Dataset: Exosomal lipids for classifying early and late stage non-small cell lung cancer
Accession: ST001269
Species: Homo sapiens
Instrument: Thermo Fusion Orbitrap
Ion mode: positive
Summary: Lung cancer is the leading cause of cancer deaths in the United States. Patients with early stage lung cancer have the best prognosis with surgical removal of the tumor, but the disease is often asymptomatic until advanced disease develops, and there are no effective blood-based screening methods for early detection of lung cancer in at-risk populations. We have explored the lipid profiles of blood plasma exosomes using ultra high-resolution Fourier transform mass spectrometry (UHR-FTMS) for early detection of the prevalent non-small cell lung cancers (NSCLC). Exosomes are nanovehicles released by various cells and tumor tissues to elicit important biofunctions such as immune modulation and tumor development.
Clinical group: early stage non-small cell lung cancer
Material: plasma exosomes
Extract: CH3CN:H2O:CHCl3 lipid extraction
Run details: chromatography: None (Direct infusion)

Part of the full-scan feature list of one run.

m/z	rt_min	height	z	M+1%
200.237	2.85	9.6e4	-	-
788.616	2.85	6.9e4	-	-
598.848	2.85	6.7e4	-	-
346.295	2.85	5.2e4	-	-
195.102	3.03	3.1e6	-	-
648.380	3.03	4.2e5	-	-
331.224	3.03	3.8e5	-	-
682.487	3.03	3.4e5	-	-
228.269	3.03	2.6e5	-	-
317.324	3.03	2.4e5	-	-
275.162	3.03	1.3e5	-	-
257.138	3.03	1.1e5	-	-
309.206	3.03	1.1e5	-	-
263.164	3.03	1.0e5	-	-
223.096	3.03	9.7e4	-	-
249.149	3.03	8.8e4	-	-
211.133	3.03	8.4e4	-	-
462.291	3.03	8.1e4	-	-
210.121	3.03	7.2e4	-	-
421.259	3.03	6.9e4	-	-
1219.129	3.03	5.8e4	-	-
203.085	3.39	1.5e5	-	-
201.070	3.39	2.2e3	-	-
193.101	3.39	3.1e2	-	-
202.088	3.39	2.2e2	-	-
202.080	3.49	9.0e2	-	-
216.076	3.49	4.1e2	-	-
200.061	3.49	2.9e2	-	-
202.084	3.49	2.9e2	-	-
203.085	3.59	1.5e5	-	-
205.087	3.88	2.3e3	-	-
201.077	3.88	6.0e2	-	-
204.093	3.98	2.6e4	1	18
202.079	3.98	8.2e3	-	-
202.080	3.98	5.5e3	-	-
201.070	3.98	5.0e3	-	-
215.073	3.98	3.7e3	-	-
192.093	3.98	3.0e3	-	-
214.065	3.98	2.8e3	-	-
190.065	3.98	2.7e3	-	-
216.081	3.98	2.3e3	-	-
200.062	3.98	2.1e3	-	-
202.081	3.98	2.0e3	-	-
202.074	3.98	2.0e3	-	-
206.104	3.98	2.0e3	-	-
202.073	3.98	1.8e3	-	-
206.109	3.98	1.7e3	-	-
202.072	3.98	1.5e3	-	-
190.073	3.98	1.4e3	-	-
201.646	3.98	1.4e3	-	-
201.065	3.98	1.3e3	-	-
201.971	3.98	1.2e3	-	-
203.079	3.98	9.3e2	-	-
187.185	3.98	9.1e2	-	-
402.227	4.27	1.0e6	1	21
384.217	4.27	9.8e5	1	21
427.378	4.27	8.3e5	1	23
444.405	4.27	7.6e5	1	25
665.272	4.27	7.1e5	1	42
449.360	4.27	6.3e5	1	24
414.321	4.27	5.1e5	1	21
638.520	4.27	5.0e5	1	37
732.374	4.27	4.8e5	1	46
348.181	4.27	3.4e5	-	-
415.198	4.27	3.2e5	-	-
678.328	4.27	2.9e5	-	-
660.317	4.27	2.8e5	1	37
418.222	4.27	2.5e5	-	-
714.364	4.27	2.4e5	1	42
550.468	4.27	2.3e5	-	-
1054.297	4.27	2.2e5	1	60
366.191	4.27	2.1e5	-	-
214.253	4.27	1.7e5	-	-
726.573	4.27	1.6e5	1	37
480.335	4.27	1.3e5	2	43
648.468	4.27	1.0e5	-	-
397.295	4.27	1.0e5	-	-
810.755	4.27	9.8e4	-	-
736.521	4.27	7.9e4	-	-
540.447	4.27	6.2e4	-	-
353.136	4.36	2.4e6	1	20
590.426	4.36	1.8e6	1	33
546.400	4.36	1.7e6	1	29
634.453	4.36	1.7e6	1	33
502.374	4.36	1.6e6	1	27
678.479	4.36	1.5e6	1	36
458.348	4.36	1.3e6	1	25
722.505	4.36	1.3e6	1	39
371.146	4.36	9.0e5	1	21
766.531	4.36	8.6e5	1	39
683.283	4.36	5.5e5	1	39
594.494	4.36	5.2e5	1	34
810.558	4.36	3.4e5	1	44
682.547	4.36	3.1e5	-	-
369.110	4.36	3.0e5	-	-
391.284	4.36	2.7e5	1	23
980.278	4.36	2.3e5	1	66
906.260	4.36	2.2e5	1	61
594.161	4.36	2.2e5	1	31
436.309	4.36	1.9e5	2	38
528.499	4.36	1.7e5	-	-
389.113	4.36	1.7e5	-	-
854.584	4.36	1.6e5	1	45
414.296	4.36	1.5e5	-	-
413.266	4.36	1.5e5	-	-
750.341	4.36	1.4e5	-	-
569.433	4.36	1.3e5	1	34
533.454	4.36	1.2e5	-	-
832.241	4.36	1.2e5	1	46
457.219	4.36	1.2e5	-	-
604.442	4.36	1.1e5	-	-
546.831	4.36	1.1e5	-	-
560.416	4.36	1.1e5	-	-
609.246	4.36	1.1e5	-	-
824.770	4.36	1.1e5	-	-
468.390	4.36	1.1e5	-	-
482.530	4.36	1.0e5	-	-
609.376	4.36	1.0e5	-	-
692.495	4.36	1.0e5	-	-
514.483	4.36	1.0e5	-	-
516.390	4.36	1.0e5	-	-
796.739	4.36	9.8e4	-	-
511.472	4.36	9.1e4	-	-
512.416	4.36	8.3e4	-	-
556.442	4.36	8.3e4	-	-
524.577	4.36	8.2e4	-	-
242.284	4.36	8.1e4	-	-
472.363	4.36	7.7e4	-	-
370.295	4.36	7.7e4	-	-
898.610	4.36	7.1e4	-	-
441.321	4.36	6.9e4	-	-
701.293	4.36	6.8e4	-	-
698.255	4.36	6.6e4	-	-
995.419	4.36	6.3e4	-	-
519.438	4.36	5.9e4	-	-
1057.916	4.36	5.7e4	-	-
420.319	4.36	5.7e4	-	-
442.301	4.36	5.1e4	-	-
586.541	4.36	5.0e4	-	-
685.415	4.45	2.9e5	1	44
876.801	4.45	2.5e5	-	-
701.410	4.45	1.6e5	1	51
173.450	4.45	1.1e5	-	-
682.806	4.45	6.6e4	-	-
788.616	4.45	6.3e4	-	-
550.511	4.45	4.8e4	-	-
475.415	4.45	4.2e4	-	-
383.331	4.45	3.5e4	-	-
750.793	4.54	5.1e4	-	-
217.107	4.54	4.9e4	-	-
687.548	4.54	4.2e4	-	-
401.382	4.54	4.1e4	-	-
719.854	4.54	4.1e4	-	-
828.810	4.63	5.2e4	-	-
422.882	4.63	5.1e4	-	-
173.450	4.63	4.0e4	-	-
226.951	4.72	7.0e5	-	-
430.914	4.72	6.6e5	-	-
566.889	4.72	6.3e5	1	7
498.901	4.72	5.8e5	1	6
362.926	4.72	3.8e5	-	-
488.872	4.72	2.4e5	-	-
624.847	4.72	2.4e5	-	-
692.835	4.72	2.1e5	-	-
420.885	4.72	2.0e5	-	-
608.877	4.72	1.1e5	-	-
760.822	4.72	1.0e5	-	-
583.879	4.72	7.5e4	-	-
436.870	4.72	7.2e4	-	-
651.866	4.72	6.5e4	-	-
474.940	4.72	6.0e4	-	-
472.902	4.72	6.0e4	-	-
515.891	4.72	5.9e4	-	-
270.978	4.72	5.7e4	-	-
641.149	4.72	4.7e4	-	-
492.884	4.72	4.3e4	-	-
635.879	4.72	4.1e4	-	-
573.161	4.72	3.6e4	-	-
907.772	4.72	2.5e4	-	-
760.577	4.81	4.9e4	-	-
560.872	4.81	4.8e4	-	-
598.848	4.81	4.1e4	-	-
628.859	4.81	4.0e4	-	-
669.441	4.90	1.2e5	1	36
616.439	4.90	3.7e4	-	-
788.615	4.99	8.0e4	-	-
217.106	4.99	4.7e4	-	-
599.390	4.99	4.4e4	-	-
640.603	4.99	3.9e4	-	-
787.669	4.99	3.5e4	-	-
647.459	5.08	1.4e6	1	48
299.314	5.08	5.2e4	-	-
674.614	5.08	3.9e4	-	-
612.181	5.17	3.8e4	-	-
522.597	5.17	3.0e4	-	-
876.801	5.26	2.9e5	-	-
784.585	5.26	1.3e5	-	-
368.425	5.26	4.5e4	-	-
704.578	5.26	4.4e4	-	-
702.645	5.26	4.4e4	-	-
